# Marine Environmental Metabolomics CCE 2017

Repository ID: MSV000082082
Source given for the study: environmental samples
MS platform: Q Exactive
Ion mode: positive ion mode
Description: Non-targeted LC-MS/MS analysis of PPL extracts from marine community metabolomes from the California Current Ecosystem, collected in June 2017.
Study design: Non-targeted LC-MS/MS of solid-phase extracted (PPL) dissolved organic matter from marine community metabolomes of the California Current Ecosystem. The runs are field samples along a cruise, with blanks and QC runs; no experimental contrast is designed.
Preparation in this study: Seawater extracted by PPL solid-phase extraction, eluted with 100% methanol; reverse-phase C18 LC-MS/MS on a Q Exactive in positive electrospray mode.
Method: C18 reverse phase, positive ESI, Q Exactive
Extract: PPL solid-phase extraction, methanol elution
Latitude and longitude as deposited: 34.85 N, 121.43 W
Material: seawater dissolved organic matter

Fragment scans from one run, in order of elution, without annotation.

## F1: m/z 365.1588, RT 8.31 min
213.092 = 16
227.107 = 19
245.117 = 17
273.112 = 17
287.128 = 17
287.164 = 20
305.138 = 19
333.170 = 21
347.186 = 22
365.158 = 100

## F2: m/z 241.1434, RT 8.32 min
107.086 = 34
121.101 = 98
125.096 = 42
135.117 = 100
163.112 = 53
177.127 = 23
181.122 = 36
205.122 = 52
223.133 = 37
241.143 = 69

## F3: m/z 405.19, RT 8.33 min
109.065 = 12
119.086 = 11
145.102 = 12
313.143 = 12
327.159 = 14
345.170 = 12
373.123 = 13
373.167 = 15
387.176 = 12
405.190 = 100

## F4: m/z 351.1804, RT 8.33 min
171.117 = 30
213.128 = 40
217.122 = 29
231.138 = 31
245.154 = 37
259.132 = 36
273.149 = 60
319.154 = 31
333.169 = 45
351.179 = 100

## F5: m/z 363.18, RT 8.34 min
225.128 = 23
243.138 = 25
257.154 = 25
271.133 = 22
285.148 = 35
299.164 = 24
303.158 = 27
331.153 = 28
345.170 = 32
363.179 = 100

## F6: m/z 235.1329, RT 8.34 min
119.086 = 10
133.101 = 17
147.081 = 17
147.117 = 10
161.096 = 49
175.112 = 25
203.107 = 37
207.138 = 20
217.122 = 11
235.133 = 100

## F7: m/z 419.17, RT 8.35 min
145.101 = 9
281.153 = 8
323.164 = 8
341.175 = 10
359.186 = 8
369.172 = 8
387.138 = 11
387.181 = 8
401.196 = 10
419.168 = 100

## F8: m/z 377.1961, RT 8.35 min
243.138 = 32
257.117 = 33
281.154 = 36
285.149 = 40
299.164 = 43
327.160 = 34
345.133 = 33
345.171 = 47
359.186 = 48
377.196 = 100

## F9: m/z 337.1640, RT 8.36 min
171.117 = 17
199.112 = 20
217.123 = 28
231.138 = 20
245.118 = 23
259.133 = 28
277.144 = 21
305.138 = 26
319.154 = 19
337.163 = 100

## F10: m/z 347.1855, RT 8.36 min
107.086 = 24
126.032 = 25
171.117 = 24
204.175 = 39
269.153 = 33
283.169 = 29
287.164 = 25
301.179 = 27
329.175 = 47
347.185 = 100

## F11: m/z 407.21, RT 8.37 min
107.085 = 32
119.086 = 36
269.153 = 39
297.148 = 40
315.159 = 35
329.175 = 38
375.138 = 42
375.186 = 32
389.197 = 36
407.208 = 100

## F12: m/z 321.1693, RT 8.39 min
119.086 = 29
173.096 = 27
229.122 = 30
243.138 = 34
261.113 = 26
261.149 = 32
275.164 = 34
289.143 = 32
303.159 = 39
321.169 = 100

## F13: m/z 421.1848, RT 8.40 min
109.065 = 9
119.086 = 10
133.101 = 9
255.138 = 9
283.133 = 12
301.143 = 11
343.155 = 11
361.166 = 10
389.155 = 15
421.184 = 100

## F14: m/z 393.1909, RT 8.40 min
213.129 = 29
227.107 = 31
255.138 = 42
273.149 = 30
283.133 = 41
315.159 = 46
333.170 = 33
343.154 = 36
361.165 = 34
393.191 = 100

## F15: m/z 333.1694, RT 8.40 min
157.101 = 18
213.128 = 19
255.138 = 20
273.148 = 28
287.164 = 18
287.200 = 16
301.143 = 18
315.159 = 28
315.196 = 23
333.169 = 100

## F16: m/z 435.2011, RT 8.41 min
95.086 = 73
145.101 = 76
297.148 = 85
311.164 = 78
325.143 = 79
339.159 = 75
357.172 = 77
385.163 = 78
403.175 = 100
417.187 = 97

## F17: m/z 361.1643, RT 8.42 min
241.123 = 13
255.138 = 13
283.167 = 13
301.143 = 12
301.180 = 12
315.196 = 13
329.138 = 12
329.175 = 14
343.191 = 17
361.163 = 100

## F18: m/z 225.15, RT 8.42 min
83.086 = 13
100.112 = 100
143.118 = 19
225.150 = 49

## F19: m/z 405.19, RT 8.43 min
225.128 = 11
267.139 = 14
285.148 = 12
313.144 = 15
327.159 = 18
345.170 = 12
373.166 = 15
387.176 = 13
387.218 = 11
405.190 = 100

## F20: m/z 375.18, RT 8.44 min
255.137 = 10
269.154 = 14
283.134 = 10
297.149 = 13
315.159 = 13
329.175 = 10
343.154 = 12
357.168 = 16
357.211 = 10
375.179 = 100

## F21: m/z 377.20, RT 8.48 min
157.102 = 22
257.154 = 24
271.134 = 28
271.167 = 24
299.164 = 33
317.138 = 25
327.159 = 26
345.170 = 34
359.185 = 37
377.197 = 100

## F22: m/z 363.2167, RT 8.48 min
115.076 = 59
143.070 = 100
257.154 = 9
275.128 = 14
285.148 = 13
313.180 = 11
331.153 = 9
331.191 = 17
345.170 = 11
363.218 = 53

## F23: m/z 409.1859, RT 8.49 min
173.096 = 23
229.122 = 22
250.253 = 24
271.132 = 23
299.128 = 26
317.139 = 25
331.154 = 28
359.149 = 23
377.158 = 33
409.191 = 100

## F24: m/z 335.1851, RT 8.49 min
133.101 = 13
155.070 = 21
161.096 = 20
215.108 = 13
243.138 = 13
257.154 = 15
275.131 = 14
303.159 = 14
317.175 = 17
335.185 = 100

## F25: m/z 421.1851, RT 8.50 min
107.086 = 9
119.086 = 8
283.134 = 11
301.144 = 8
329.139 = 9
343.154 = 10
343.194 = 8
361.163 = 9
389.159 = 14
421.185 = 100

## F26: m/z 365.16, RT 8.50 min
171.117 = 15
227.108 = 14
273.149 = 16
287.128 = 14
287.164 = 20
315.159 = 16
333.133 = 15
333.170 = 19
347.186 = 20
365.158 = 100

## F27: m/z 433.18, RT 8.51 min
93.070 = 6
95.086 = 7
105.070 = 7
133.101 = 6
159.117 = 7
313.143 = 6
327.160 = 6
355.191 = 6
401.154 = 8
433.184 = 100

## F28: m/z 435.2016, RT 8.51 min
107.086 = 68
173.096 = 66
241.122 = 62
283.133 = 73
297.148 = 78
325.144 = 61
343.156 = 57
357.171 = 80
403.176 = 100
417.187 = 83

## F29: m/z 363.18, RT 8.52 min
197.132 = 22
243.139 = 22
271.133 = 23
271.167 = 23
285.148 = 35
303.159 = 32
317.175 = 22
331.153 = 35
345.170 = 29
363.180 = 100

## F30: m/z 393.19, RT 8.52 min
171.117 = 18
241.123 = 20
255.138 = 26
297.148 = 23
301.143 = 20
315.159 = 28
343.154 = 25
361.165 = 20
375.177 = 20
393.191 = 100

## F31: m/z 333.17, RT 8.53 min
157.102 = 17
171.117 = 20
241.123 = 18
255.139 = 22
273.149 = 22
287.165 = 20
301.144 = 17
315.159 = 28
315.195 = 21
333.168 = 100

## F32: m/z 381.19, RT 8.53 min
173.097 = 67
215.107 = 70
229.122 = 69
243.137 = 90
271.133 = 90
285.149 = 64
289.143 = 77
303.159 = 100
331.154 = 88
349.165 = 87

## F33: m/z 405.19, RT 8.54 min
131.086 = 11
262.253 = 11
267.138 = 12
285.148 = 12
313.142 = 12
327.160 = 12
345.170 = 12
373.166 = 17
387.174 = 13
405.190 = 100

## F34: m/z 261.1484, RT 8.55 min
145.102 = 5
159.081 = 5
159.117 = 9
161.096 = 8
173.133 = 5
183.117 = 7
187.112 = 49
201.091 = 6
201.128 = 17
261.149 = 100

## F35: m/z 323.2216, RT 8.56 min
91.054 = 36
119.086 = 36
121.101 = 47
131.086 = 32
133.101 = 100
135.117 = 35
147.117 = 69
213.164 = 90
231.175 = 95
323.221 = 57

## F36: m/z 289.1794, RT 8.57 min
109.065 = 6
151.076 = 100
171.117 = 3
187.112 = 4
213.128 = 6
229.122 = 4
231.139 = 5
271.133 = 3
271.169 = 6
289.179 = 16

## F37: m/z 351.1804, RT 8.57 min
231.103 = 38
231.138 = 36
235.133 = 87
245.153 = 46
259.133 = 51
273.149 = 51
291.159 = 36
319.154 = 62
333.170 = 39
351.179 = 100

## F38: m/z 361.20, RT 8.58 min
171.117 = 25
283.133 = 27
283.165 = 30
301.143 = 26
301.179 = 26
315.159 = 26
329.142 = 28
329.172 = 26
343.191 = 30
361.201 = 100

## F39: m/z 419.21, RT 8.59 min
105.070 = 17
107.086 = 19
109.065 = 18
281.153 = 19
309.147 = 18
327.159 = 18
341.175 = 28
387.142 = 19
401.195 = 24
419.210 = 100

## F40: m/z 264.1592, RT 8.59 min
105.070 = 24
119.086 = 11
133.101 = 100
147.117 = 20
162.091 = 25
175.112 = 25
190.122 = 20
204.138 = 33
232.133 = 58
264.161 = 32

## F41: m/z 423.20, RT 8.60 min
145.101 = 32
243.138 = 33
267.138 = 30
271.133 = 31
285.148 = 32
313.142 = 40
331.155 = 32
373.164 = 29
391.176 = 44
423.206 = 100

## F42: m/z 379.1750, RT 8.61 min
81.070 = 23
95.086 = 21
114.091 = 40
175.108 = 25
241.123 = 21
287.127 = 20
301.144 = 26
319.154 = 19
347.148 = 24
379.173 = 100

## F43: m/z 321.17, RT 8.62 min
201.128 = 4
229.123 = 4
243.138 = 4
257.115 = 34
261.148 = 5
271.131 = 6
289.141 = 100
303.159 = 4
303.195 = 4
321.168 = 20

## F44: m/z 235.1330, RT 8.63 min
133.101 = 29
135.080 = 11
147.117 = 10
157.101 = 11
161.096 = 84
175.112 = 100
185.096 = 11
203.107 = 36
217.123 = 12
235.133 = 52

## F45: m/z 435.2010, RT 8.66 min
161.096 = 57
241.123 = 59
255.139 = 61
279.138 = 75
297.148 = 76
315.159 = 70
357.171 = 71
375.182 = 66
403.174 = 100
417.192 = 71

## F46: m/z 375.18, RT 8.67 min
237.128 = 10
255.138 = 9
269.154 = 13
283.132 = 11
297.149 = 15
315.158 = 13
325.144 = 10
343.155 = 12
357.170 = 10
375.179 = 100

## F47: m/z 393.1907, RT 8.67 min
213.127 = 20
241.123 = 18
255.138 = 23
297.148 = 21
301.143 = 20
315.159 = 28
333.170 = 18
343.154 = 18
361.164 = 26
393.190 = 100

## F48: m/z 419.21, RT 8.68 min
81.070 = 16
119.086 = 17
211.112 = 16
299.127 = 17
323.163 = 16
341.175 = 18
387.140 = 19
387.185 = 22
401.191 = 26
419.210 = 100

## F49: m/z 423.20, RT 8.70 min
157.101 = 53
243.139 = 60
262.255 = 56
264.260 = 100
271.133 = 61
285.149 = 65
313.143 = 66
345.169 = 61
391.132 = 59
391.179 = 54

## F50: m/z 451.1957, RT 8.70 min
93.070 = 9
107.086 = 9
109.065 = 10
157.102 = 9
313.145 = 13
341.140 = 10
355.193 = 11
419.212 = 9
447.348 = 9
451.198 = 100

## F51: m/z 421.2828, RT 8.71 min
80.050 = 7
93.070 = 6
94.065 = 34
105.070 = 5
119.086 = 7
133.101 = 6
142.027 = 10
245.227 = 6
262.253 = 100
280.264 = 11

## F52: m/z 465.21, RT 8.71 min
95.049 = 11
119.086 = 10
121.101 = 10
123.081 = 9
149.096 = 9
161.097 = 10
189.091 = 9
355.156 = 11
447.349 = 10
465.213 = 100

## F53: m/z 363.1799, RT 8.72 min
143.071 = 18
225.128 = 19
243.138 = 18
257.153 = 18
271.133 = 17
285.148 = 24
303.159 = 25
331.153 = 18
345.170 = 26
363.179 = 100

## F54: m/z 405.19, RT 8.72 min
119.086 = 11
159.117 = 11
262.253 = 25
267.139 = 12
285.148 = 14
313.143 = 11
345.170 = 14
373.165 = 14
387.176 = 16
405.189 = 100

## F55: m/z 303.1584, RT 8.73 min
161.060 = 7
161.096 = 8
201.091 = 16
202.099 = 15
203.107 = 28
227.107 = 12
243.138 = 12
245.117 = 71
261.148 = 18
303.159 = 100

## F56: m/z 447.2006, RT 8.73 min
81.070 = 8
93.070 = 7
95.086 = 8
105.070 = 7
107.086 = 9
133.101 = 9
145.102 = 12
171.117 = 7
415.175 = 9
447.203 = 100

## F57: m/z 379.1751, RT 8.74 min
199.112 = 16
213.128 = 17
241.123 = 16
259.133 = 17
287.128 = 20
301.143 = 23
319.154 = 16
329.175 = 16
347.148 = 16
379.174 = 100

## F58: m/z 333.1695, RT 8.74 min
157.101 = 17
171.117 = 20
199.112 = 20
213.127 = 20
255.139 = 21
273.149 = 24
301.143 = 26
315.158 = 26
315.195 = 21
333.168 = 100

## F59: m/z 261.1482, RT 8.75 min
145.101 = 9
159.117 = 9
161.097 = 8
173.096 = 9
173.132 = 9
187.112 = 55
201.091 = 9
201.127 = 26
243.138 = 8
261.149 = 100

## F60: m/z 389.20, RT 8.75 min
107.086 = 13
195.117 = 10
269.154 = 12
293.152 = 12
297.148 = 10
311.164 = 16
329.175 = 12
357.170 = 18
371.186 = 16
389.195 = 100
